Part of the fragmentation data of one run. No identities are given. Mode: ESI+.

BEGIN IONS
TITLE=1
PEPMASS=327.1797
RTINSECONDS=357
70.0666 999
72.0819 96
80.9730 96
98.9845 830
103.0380 96
108.0360 96
116.0786 383
120.0488 96
127.0906 192
155.0836 192
167.0422 192
173.0992 192
184.1135 192
197.0563 287
212.1097 287
230.1199 192
274.1092 192
292.1067 192
END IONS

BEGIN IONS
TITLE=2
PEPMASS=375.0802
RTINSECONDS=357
52.0696 53
60.0315 53
69.0492 106
70.0713 53
84.0868 53
86.0988 159
98.9901 53
112.0919 53
114.0840 53
116.0725 106
125.0173 53
129.1059 106
183.1232 106
191.0424 265
207.0256 999
213.0892 106
228.0566 159
245.1003 106
END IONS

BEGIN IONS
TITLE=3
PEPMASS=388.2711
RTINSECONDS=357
43.0562 81
70.0678 244
71.0867 244
83.0513 162
84.0842 406
101.0633 325
111.0483 162
129.1075 999
129.8351 162
197.1688 244
207.0196 162
212.1159 162
214.1985 162
224.1850 162
225.1604 162
274.1487 162
285.2300 162
388.2724 244
END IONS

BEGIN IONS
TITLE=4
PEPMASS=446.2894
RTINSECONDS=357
58.0243 47
102.0546 47
108.0813 47
120.0719 47
129.0963 47
167.1039 47
169.0882 47
173.1362 47
175.0963 47
191.0463 47
211.1284 188
219.1425 94
228.1563 94
244.0959 47
333.1932 283
349.1645 94
358.2247 94
446.2940 999
END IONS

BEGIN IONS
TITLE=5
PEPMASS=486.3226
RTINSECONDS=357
72.0008 91
157.1116 181
175.1205 91
191.0463 533
196.0672 91
205.2621 91
211.1243 91
269.0695 91
272.1419 91
297.0998 91
316.1599 181
318.0794 181
359.0977 272
373.2263 181
446.2881 362
468.3064 272
469.2923 181
486.3227 999
END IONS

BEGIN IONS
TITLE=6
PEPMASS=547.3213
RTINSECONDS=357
70.0654 9
115.0905 9
127.0938 9
155.0854 9
168.1174 13
191.0463 9
266.1727 9
294.1687 29
311.1893 49
354.2354 9
360.1184 9
365.2115 13
376.2188 9
393.2396 13
400.2377 17
529.3111 13
530.2977 22
547.3193 999
END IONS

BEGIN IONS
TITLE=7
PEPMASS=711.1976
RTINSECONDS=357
82.0490 35
134.1573 35
191.0521 70
207.0216 70
267.2262 35
294.1784 35
304.6959 35
311.2017 70
316.6648 35
337.2020 35
359.1137 105
375.0938 141
397.0641 141
527.1599 519
543.1320 540
547.3193 999
565.1208 105
711.1880 176
END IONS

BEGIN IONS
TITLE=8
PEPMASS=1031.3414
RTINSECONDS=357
61.0265 40
75.0641 40
191.0463 79
276.6933 40
359.1084 40
375.0911 40
389.2339 40
477.8034 40
509.5305 40
527.1729 159
543.1320 199
565.1141 40
652.2028 40
679.8785 40
695.2266 292
863.2703 159
885.2394 213
1031.3405 999
END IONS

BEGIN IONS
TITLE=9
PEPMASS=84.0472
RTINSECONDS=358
41.0397 464
42.0351 502
43.0184 174
44.0141 87
44.9552 37
47.0492 37
50.0462 37
51.9237 37
53.0037 44
54.0400 37
55.0207 87
56.0513 999
66.9172 37
67.0380 44
67.9478 37
69.0668 37
76.9139 44
84.0507 400
END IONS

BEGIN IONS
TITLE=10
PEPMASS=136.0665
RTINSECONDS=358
40.0162 74
43.9293 86
56.0534 86
65.0156 86
67.0276 258
67.9281 86
75.9457 86
77.0409 172
84.0430 86
91.0543 172
92.0265 344
94.0449 172
109.0125 172
118.0355 86
119.0377 999
128.1178 86
131.1725 86
136.0686 825
END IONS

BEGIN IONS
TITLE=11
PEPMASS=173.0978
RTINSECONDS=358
56.0502 162
70.0654 38
84.0469 999
END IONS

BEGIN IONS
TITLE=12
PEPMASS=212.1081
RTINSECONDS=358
42.0323 333
45.0363 333
52.9259 333
56.0492 666
68.0509 333
72.9892 333
81.0363 333
84.0829 999
95.0671 666
96.0576 333
98.0596 333
100.0781 666
110.0597 333
111.0394 333
124.0763 333
125.1069 333
127.0906 666
167.0858 666
END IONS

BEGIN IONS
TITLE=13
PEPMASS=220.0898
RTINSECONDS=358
45.0344 133
56.0534 67
82.0528 67
84.0469 999
85.0328 67
88.8604 67
102.0589 200
105.0651 133
110.0642 133
128.0525 67
130.0498 374
136.1145 67
141.9722 57
173.9934 67
177.1404 67
179.1174 67
199.9630 67
202.0991 67
END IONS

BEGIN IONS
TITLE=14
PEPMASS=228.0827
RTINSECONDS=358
84.0481 999
96.0672 500
110.0833 500
115.9847 999
122.8863 500
130.0546 999
140.8175 428
141.0928 428
143.0174 428
145.0938 428
145.9245 428
148.0492 428
150.9963 428
151.1708 428
167.0948 500
182.0692 500
210.0842 500
211.1202 500
END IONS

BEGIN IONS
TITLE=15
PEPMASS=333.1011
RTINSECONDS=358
84.0481 311
98.0109 104
101.0166 999
106.8560 104
125.0236 104
127.8395 104
130.0530 311
136.0424 104
138.0677 104
139.0569 104
145.0870 104
152.0065 104
153.0497 104
156.0793 104
158.0431 104
178.0619 519
258.0705 208
270.0640 208
END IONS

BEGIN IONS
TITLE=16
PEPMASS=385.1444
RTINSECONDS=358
88.0224 208
134.0304 739
136.0669 999
250.0802 30
END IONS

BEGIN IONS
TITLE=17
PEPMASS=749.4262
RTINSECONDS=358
85.0548 83
88.0251 332
97.0325 83
104.8462 83
125.0755 83
134.0287 573
136.0669 999
191.0482 83
192.0402 83
207.0256 83
216.0102 83
237.0315 83
250.0913 83
255.1416 83
270.1495 83
317.8539 83
327.9857 83
354.1190 83
END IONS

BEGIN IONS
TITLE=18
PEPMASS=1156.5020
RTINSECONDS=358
65.0813 40
107.0857 40
288.7942 40
359.0950 40
394.7655 40
405.0429 40
591.3434 40
635.3439 40
651.3739 40
669.4131 40
673.5101 40
696.3127 40
704.2043 40
719.1369 40
735.0680 40
749.4221 202
1083.9888 81
1156.4880 999
END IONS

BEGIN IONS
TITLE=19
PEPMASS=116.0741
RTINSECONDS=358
40.9470 29
68.0520 29
70.0666 999
END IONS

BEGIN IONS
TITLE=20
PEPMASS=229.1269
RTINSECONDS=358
41.9030 28
58.0682 28
60.0816 28
68.0508 28
70.0666 999
80.0134 28
82.0184 57
83.0461 28
84.0378 28
86.0661 28
114.0674 28
123.0436 28
124.0762 57
125.0581 28
132.0656 113
141.0610 28
142.0911 85
164.1413 28
END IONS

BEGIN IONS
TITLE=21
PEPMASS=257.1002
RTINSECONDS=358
44.0495 50
62.0595 25
70.0666 25
85.0781 999
98.9900 38
103.0893 172
110.0773 25
123.0607 38
125.0047 400
181.0314 25
199.0438 25
END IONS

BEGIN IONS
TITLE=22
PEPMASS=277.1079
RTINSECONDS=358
56.0397 56
71.0618 167
74.0616 56
76.0425 56
78.9872 56
82.0311 111
82.9347 56
84.0468 56
85.0781 167
99.0571 999
102.0588 56
103.0908 56
109.1063 56
110.0611 56
125.0062 167
150.0169 167
157.0534 111
243.0473 111
END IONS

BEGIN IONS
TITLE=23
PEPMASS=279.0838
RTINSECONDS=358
41.0396 20
57.0701 104
85.0781 42
121.0300 27
149.0288 999
173.0547 20
201.0494 147
END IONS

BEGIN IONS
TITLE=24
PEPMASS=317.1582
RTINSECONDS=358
70.0654 999
80.0273 74
84.0777 149
98.9774 149
117.0694 74
119.0943 223
121.9501 74
124.0073 74
127.0921 223
129.1026 74
139.0237 74
147.0811 297
149.0305 297
155.0870 223
185.0260 149
201.0534 223
213.0460 149
279.1132 223
END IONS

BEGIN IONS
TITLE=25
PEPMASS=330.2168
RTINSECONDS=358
60.0826 118
63.0755 118
70.0642 235
72.0866 118
87.9828 118
96.0851 118
98.9900 118
102.0546 118
110.0700 118
116.0785 235
124.0731 118
142.0844 235
179.1285 235
198.0933 235
225.1328 235
243.1415 353
271.1388 235
330.2162 999
END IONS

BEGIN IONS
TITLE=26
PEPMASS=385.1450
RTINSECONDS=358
88.0237 226
97.0310 33
134.0303 970
136.0652 999
250.0845 35
END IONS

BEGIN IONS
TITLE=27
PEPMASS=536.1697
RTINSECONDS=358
88.0237 139
134.0319 202
136.0619 259
147.0708 83
191.0423 184
200.0523 442
207.0235 83
221.0960 83
281.0607 348
341.0190 56
359.1028 139
368.1068 999
381.0835 56
385.2292 56
390.0936 111
391.0768 56
415.0512 161
536.1647 173
END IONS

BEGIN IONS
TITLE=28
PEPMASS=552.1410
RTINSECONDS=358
139.0999 400
156.0774 200
191.0462 400
200.0543 599
207.0174 599
213.1321 200
216.0204 999
222.9955 200
245.0055 200
281.0583 400
304.7521 200
311.2783 200
332.1139 200
341.0138 200
368.1122 799
375.0908 400
384.0826 799
406.0530 400
END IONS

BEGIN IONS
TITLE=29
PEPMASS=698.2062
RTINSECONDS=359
164.9074 200
191.0423 200
207.0194 400
216.0245 200
221.1002 200
242.2154 200
288.1734 200
289.9798 200
311.6801 200
325.1917 200
328.1942 200
362.0837 200
369.1321 200
504.3030 400
530.1453 999
543.1284 400
552.1230 799
698.2159 994
END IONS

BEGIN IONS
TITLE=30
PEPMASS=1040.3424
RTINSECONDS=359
67.0103 102
73.9564 102
121.0980 102
142.8846 102
144.0528 102
200.8741 102
213.1178 102
313.7229 102
368.1122 205
527.1789 205
530.1485 205
543.1317 205
695.2223 205
704.2075 307
872.2781 512
885.2847 307
894.2557 512
1040.3362 999
END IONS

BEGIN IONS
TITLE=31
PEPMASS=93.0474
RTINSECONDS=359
41.0189 214
41.9849 214
44.0038 214
44.9778 214
48.0639 214
49.0608 214
49.9528 214
51.9966 214
53.9894 214
56.9269 214
60.0260 214
62.8915 214
63.0097 214
66.0349 999
67.0241 214
71.9769 214
78.9410 214
93.0512 250
END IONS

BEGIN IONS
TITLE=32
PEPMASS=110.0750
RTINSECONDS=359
42.0341 31
43.0415 72
45.0343 24
49.0589 78
54.0348 84
55.0426 24
56.0502 999
66.0349 273
69.0433 31
81.0463 235
82.0527 353
83.0641 633
93.0471 453
110.0744 87
END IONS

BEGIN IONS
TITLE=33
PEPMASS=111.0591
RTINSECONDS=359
49.0589 24
54.0338 82
55.0426 49
56.0502 83
57.0542 24
67.0414 24
69.0469 24
70.0489 24
81.0463 352
82.0540 999
83.0615 262
84.0635 37
93.0457 49
94.0516 37
111.0586 49
END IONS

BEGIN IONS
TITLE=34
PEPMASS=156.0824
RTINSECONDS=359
56.0502 79
68.0508 35
81.0463 70
82.0540 164
83.0628 711
93.0471 360
95.0629 65
110.0744 999
END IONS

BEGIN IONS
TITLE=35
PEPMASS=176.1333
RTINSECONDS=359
56.0502 87
57.0340 22
66.0337 28
68.0497 53
71.0677 32
81.0451 113
82.0540 150
83.0628 710
93.0457 388
95.0629 99
110.0729 999
116.1088 40
END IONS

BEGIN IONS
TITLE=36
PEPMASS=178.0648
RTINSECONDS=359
40.9155 428
60.0816 500
68.0497 999
69.0363 500
71.0689 999
71.9376 500
74.0665 500
86.0335 500
88.0250 999
89.0114 500
96.0465 500
100.0077 999
110.0950 500
114.0494 500
133.0445 999
134.0384 500
137.0818 500
158.9294 500
END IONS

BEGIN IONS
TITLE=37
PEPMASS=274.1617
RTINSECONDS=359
60.0576 254
62.9483 85
70.0666 999
100.0822 170
112.0888 339
114.1035 254
115.0889 170
116.0740 339
120.0810 170
124.0402 170
129.1058 170
158.0978 254
175.1297 254
183.9856 170
196.1163 170
215.1166 170
229.1358 170
274.1578 254
END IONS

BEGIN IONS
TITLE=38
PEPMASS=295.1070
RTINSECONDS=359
48.0561 250
56.0513 749
58.0564 250
60.0609 250
60.9639 250
70.0677 500
83.0641 250
84.0455 500
88.0263 749
101.0759 500
114.0374 500
116.0740 500
120.0317 250
123.0717 250
128.1543 250
134.0319 999
160.0724 500
175.1222 500
END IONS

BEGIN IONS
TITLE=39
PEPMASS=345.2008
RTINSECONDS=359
51.9733 200
60.0587 200
70.0701 599
86.0622 400
88.0382 400
98.9858 400
100.0527 400
112.0903 400
115.0874 400
116.0725 599
158.0995 400
172.1113 400
173.1009 400
175.1241 400
177.0318 400
191.0442 799
215.1187 400
345.2023 999
END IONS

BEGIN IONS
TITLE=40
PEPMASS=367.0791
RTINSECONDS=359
70.0689 101
83.0628 67
154.9820 101
156.0827 67
165.9938 67
166.9875 67
168.0116 359
176.1466 67
178.9931 134
181.9914 999
182.9843 101
196.0179 101
212.1055 67
213.1260 101
250.0667 101
262.0659 101
277.0836 101
323.0865 168
END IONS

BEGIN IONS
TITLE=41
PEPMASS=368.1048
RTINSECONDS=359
40.9191 24
59.0501 24
71.0724 24
116.0543 24
140.9909 24
154.9820 24
168.0188 47
169.0186 47
176.1522 47
181.9933 118
186.1575 47
191.0423 222
200.0464 999
213.1280 47
236.0738 47
261.0522 47
322.0769 47
368.1014 47
END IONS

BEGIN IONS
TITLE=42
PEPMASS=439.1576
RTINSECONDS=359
101.9439 36
119.8593 36
142.9131 36
191.0539 36
200.0484 107
203.9994 36
219.1881 36
262.1479 36
266.0281 36
273.2302 36
277.1070 36
293.0728 36
295.1914 71
302.0301 36
302.7730 36
316.0247 36
357.0816 71
439.1584 999
END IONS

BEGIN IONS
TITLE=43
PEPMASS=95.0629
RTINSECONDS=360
40.9219 428
41.0406 500
42.0315 428
47.0358 428
50.0075 428
50.9571 428
54.0360 500
59.0480 428
64.0819 428
66.9357 428
67.0450 500
68.0510 500
78.8712 428
79.0198 428
85.9673 428
90.9874 428
95.0645 999
END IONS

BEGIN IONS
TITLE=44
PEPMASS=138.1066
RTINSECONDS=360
41.0262 333
41.9350 285
42.0351 285
42.9586 285
46.0025 285
47.9900 285
49.0728 285
53.0396 333
67.0473 333
68.0522 666
74.0074 333
81.0452 333
82.0529 333
92.0509 333
93.0487 333
95.0631 999
96.0564 333
109.0655 666
END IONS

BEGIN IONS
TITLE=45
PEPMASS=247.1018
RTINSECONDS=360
43.0167 78
44.0487 388
70.0655 155
71.0714 78
72.0844 233
73.0301 78
74.0267 310
84.0457 310
86.0611 999
87.0535 78
88.0410 310
98.1043 78
99.1105 78
100.0389 78
110.0732 155
116.0379 155
134.0517 155
136.0672 155
END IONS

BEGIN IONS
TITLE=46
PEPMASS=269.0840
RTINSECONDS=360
57.9260 333
81.0478 666
86.0624 333
108.8909 333
110.0717 666
122.0777 666
124.0780 333
137.0739 666
140.9729 333
146.9894 333
148.0511 333
154.0582 333
156.0848 999
168.9733 333
170.1463 333
179.1722 333
194.0556 333
212.0773 666
END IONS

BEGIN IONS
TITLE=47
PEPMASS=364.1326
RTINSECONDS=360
70.0632 89
72.0415 89
74.0122 89
84.0457 356
88.0239 178
100.0768 89
101.0592 89
114.0392 708
115.0258 178
120.0074 89
122.0761 89
129.0678 89
130.0532 178
132.0513 356
142.0395 89
144.9315 89
171.0789 178
217.0797 999
END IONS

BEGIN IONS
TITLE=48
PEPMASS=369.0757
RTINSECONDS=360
83.0566 146
114.0407 146
115.8881 146
124.0139 146
142.9739 146
146.0571 146
156.9727 439
165.1027 146
170.0089 999
183.9898 731
198.0087 439
200.0488 585
201.0519 439
217.0694 292
241.1563 292
252.0670 292
279.0763 585
325.0835 292
END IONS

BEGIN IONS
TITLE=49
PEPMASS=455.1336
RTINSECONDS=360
147.0558 500
156.9675 500
183.1539 999
189.0356 500
191.0408 500
197.1059 500
197.8624 500
199.9534 500
213.1244 500
226.1191 500
264.0610 500
316.7654 500
331.9354 500
348.1548 500
357.1249 500
358.0125 500
358.1880 500
392.2626 999
END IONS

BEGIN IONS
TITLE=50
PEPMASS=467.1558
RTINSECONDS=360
70.0620 6
74.0570 6
101.0719 6
120.0859 6
164.0354 6
176.7986 6
193.7816 6
200.0488 6
203.0556 18
216.0188 6
247.1600 6
287.0848 58
304.0295 6
335.1128 29
362.0979 12
367.1053 12
449.1524 24
467.1552 999
END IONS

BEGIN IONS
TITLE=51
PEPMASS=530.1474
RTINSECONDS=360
72.0820 87
102.9997 87
123.9388 87
139.0621 87
147.0814 173
166.0793 87
174.0400 87
180.0669 87
186.0678 87
191.0505 260
200.0389 87
204.0822 87
206.0484 87
207.0118 87
353.0915 173
362.0845 954
384.0724 433
467.1522 999
END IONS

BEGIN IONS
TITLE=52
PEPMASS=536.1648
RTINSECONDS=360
40.0349 36
60.0730 36
73.0517 72
111.0588 36
120.0643 36
129.1045 36
147.0729 144
191.0427 338
200.0468 856
207.0239 72
281.0566 458
341.0224 72
359.1116 209
368.1049 999
381.0844 72
390.0945 219
415.0636 144
503.1150 108
END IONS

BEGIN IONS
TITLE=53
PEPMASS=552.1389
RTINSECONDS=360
191.0505 193
200.0448 266
207.0179 759
216.0229 999
281.0637 97
355.0722 48
359.1036 145
367.0030 48
368.0995 471
375.0699 97
381.0679 48
384.0779 454
389.0488 48
390.0945 97
397.0647 97
406.0709 145
415.0464 97
536.1725 145
END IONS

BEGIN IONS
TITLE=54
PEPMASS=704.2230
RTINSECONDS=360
73.9445 55
84.9306 55
115.8745 110
171.8794 55
178.0434 55
184.0737 55
191.0524 55
200.0468 55
207.0219 55
216.0250 110
282.0730 55
359.1062 219
368.1076 219
375.0835 55
382.1743 55
527.1543 274
536.1790 999
558.1541 219
END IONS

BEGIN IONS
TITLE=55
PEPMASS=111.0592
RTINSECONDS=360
54.0360 58
55.0490 35
56.0524 142
57.0565 35
81.0465 476
82.0555 999
83.0617 224
84.0676 23
94.0532 46
111.0603 35
END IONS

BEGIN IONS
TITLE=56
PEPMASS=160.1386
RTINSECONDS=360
43.0185 72
44.0505 71
45.0590 38
55.0552 999
58.0651 61
59.0502 250
60.0817 402
73.0674 24
83.0502 337
100.0782 95
101.0620 377
160.1386 66
END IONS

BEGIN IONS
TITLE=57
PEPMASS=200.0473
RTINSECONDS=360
44.0477 21
52.9046 21
55.0552 83
59.0491 62
60.0828 62
70.0703 42
71.9532 42
81.0478 21
83.0476 62
84.0818 62
98.9776 999
100.0839 42
101.0606 104
110.0496 21
116.9890 21
118.0677 21
119.0731 42
133.0594 21
END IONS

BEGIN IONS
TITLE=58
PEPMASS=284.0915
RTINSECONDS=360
60.0403 200
61.0288 400
68.0382 200
70.0667 999
79.0811 200
85.0342 400
86.0976 200
86.9919 200
98.0612 400
98.9776 599
100.0248 599
110.0761 400
122.0296 599
124.0123 400
130.1269 799
146.0351 400
185.0245 400
187.1064 400
END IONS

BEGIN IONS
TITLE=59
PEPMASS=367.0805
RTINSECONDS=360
70.0667 131
83.0642 87
110.0747 87
127.0924 87
154.9771 175
155.0891 219
168.0138 786
176.1563 131
178.9898 175
181.9899 999
182.9866 131
196.0203 219
250.0739 131
262.0688 338
270.1476 131
277.0796 131
279.0974 131
323.0847 175
END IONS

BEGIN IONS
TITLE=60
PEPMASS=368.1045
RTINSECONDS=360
70.0679 33
118.0906 33
139.1168 33
150.9223 33
151.9842 33
155.0786 67
168.0065 100
181.9899 133
182.9923 67
185.0245 67
191.0466 209
196.0222 100
200.0488 999
213.1306 67
236.0657 67
263.0731 67
322.0675 67
357.7041 67
END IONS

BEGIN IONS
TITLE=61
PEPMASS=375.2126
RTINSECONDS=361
58.0651 59
70.0644 177
84.0483 59
100.0572 59
112.0891 59
116.0788 59
118.0876 59
129.0710 59
158.0946 177
175.1245 118
191.0408 177
200.0548 177
207.0179 999
232.1414 118
256.1824 118
274.2050 118
357.2046 118
375.2169 236
END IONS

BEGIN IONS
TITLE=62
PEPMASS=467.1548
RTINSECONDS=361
203.0576 15
287.0872 40
335.1102 18
449.1464 18
467.1582 999
END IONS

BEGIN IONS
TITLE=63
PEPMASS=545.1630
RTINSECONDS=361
113.9041 38
136.0672 38
137.0723 38
140.0899 38
140.8744 38
143.0832 38
147.0831 75
191.0582 38
200.0488 150
207.0219 38
209.0164 75
235.1101 38
368.1157 75
377.1003 188
399.1004 75
430.2839 113
467.1582 999
545.1556 75
END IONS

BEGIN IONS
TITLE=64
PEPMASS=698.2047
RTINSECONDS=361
53.0570 173
71.0690 173
129.8849 173
144.0345 173
172.0674 173
200.0448 173
207.0199 173
221.0924 173
221.8892 173
222.7463 173
377.0867 347
397.2495 347
504.3104 347
521.1568 347
530.1400 867
543.1296 347
552.1243 933
698.1952 999
END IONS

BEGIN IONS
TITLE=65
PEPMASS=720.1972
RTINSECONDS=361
140.1165 159
171.9955 159
191.0505 159
200.0448 318
216.0188 159
232.8100 159
246.1513 159
270.1453 159
274.2376 159
368.1238 318
384.0724 318
498.9092 318
527.1478 318
530.1400 477
536.1725 961
552.1309 999
565.1216 318
574.1174 477
END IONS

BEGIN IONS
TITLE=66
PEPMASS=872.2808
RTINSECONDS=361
50.0702 79
191.0466 159
207.0179 79
261.0460 79
299.0438 79
322.1104 79
359.1089 79
426.8508 79
443.9375 79
527.1639 238
536.1627 611
704.2166 397
717.2172 159
726.0475 159
726.2142 238
759.3356 159
828.2551 159
872.2802 999
END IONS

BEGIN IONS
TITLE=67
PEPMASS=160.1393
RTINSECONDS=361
43.0194 57
44.0505 46
45.0599 38
55.0562 999
58.0661 53
59.0501 321
60.0827 619
83.0526 364
101.0633 389
160.1402 57
END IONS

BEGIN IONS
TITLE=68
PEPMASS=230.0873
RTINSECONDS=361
42.0351 40
43.0424 60
44.0505 20
55.0552 459
56.0513 20
57.8949 20
58.0661 999
59.0501 100
60.0827 216
70.0690 80
71.0701 60
76.0781 20
83.0514 212
84.0469 144
93.0716 20
101.0619 118
128.0049 60
160.1402 60
END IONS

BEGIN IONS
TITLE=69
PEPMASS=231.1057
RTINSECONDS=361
43.0175 278
55.0562 139
58.0661 417
59.0707 278
70.0667 999
71.0725 139
84.9175 139
88.0423 695
100.0781 278
109.9905 278
114.0916 278
116.0771 417
125.0755 278
126.0977 417
129.0724 278
140.0282 139
150.0601 139
196.0634 417
END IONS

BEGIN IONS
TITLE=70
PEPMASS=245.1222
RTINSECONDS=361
44.0468 63
46.0282 63
56.9641 63
58.0726 63
62.9540 63
68.0556 63
70.0678 314
80.0525 126
84.0482 459
86.0662 999
88.0396 188
96.0163 63
97.9943 126
114.0376 126
116.0726 251
124.0075 549
132.0706 437
142.0376 188
END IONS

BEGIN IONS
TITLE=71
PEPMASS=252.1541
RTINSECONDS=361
43.0240 42
58.0661 42
59.0674 42
60.0816 125
70.0643 42
73.0288 42
82.0274 42
83.0450 42
84.0147 42
101.0605 83
104.1108 999
110.0613 83
113.0492 42
132.1061 166
136.0818 83
138.0958 83
155.1222 83
196.0693 83
END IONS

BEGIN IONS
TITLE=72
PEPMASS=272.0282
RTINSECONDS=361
60.0871 500
70.0337 250
71.0488 250
81.0477 250
83.0616 749
98.0611 250
103.0424 250
104.1151 250
115.0558 250
118.1287 250
130.1059 250
139.0023 250
166.0031 749
166.9914 500
168.0154 999
169.0097 500
178.9990 500
181.9916 749
END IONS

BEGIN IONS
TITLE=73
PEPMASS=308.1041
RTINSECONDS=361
49.9518 200
58.9962 200
76.0242 999
84.0469 799
96.0921 200
104.0864 200
114.0241 200
116.0151 400
130.0530 200
144.0192 400
162.0255 400
170.0344 200
185.0300 200
186.0235 200
188.0204 400
189.0180 200
217.9750 400
267.0379 400
END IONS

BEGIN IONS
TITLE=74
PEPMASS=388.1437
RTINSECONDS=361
55.0531 143
57.0723 143
73.0685 143
83.0475 143
84.0469 143
86.0962 285
89.0619 143
90.0154 143
98.0722 285
101.0633 285
111.0498 428
113.1329 143
129.0581 999
136.0293 285
210.0965 428
245.0652 428
291.0821 428
388.1452 571
END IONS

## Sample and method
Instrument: ABI Sciex 6600 TripleTOF
Run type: pooled QC
Sample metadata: treatment: quality control; sample source: MCF-7 cell; chromatography: Reversed phase; ACQUITY UPLC BEH Amide (100 x 2.1mm,1.7um); material: Breast cancer cells
Dataset: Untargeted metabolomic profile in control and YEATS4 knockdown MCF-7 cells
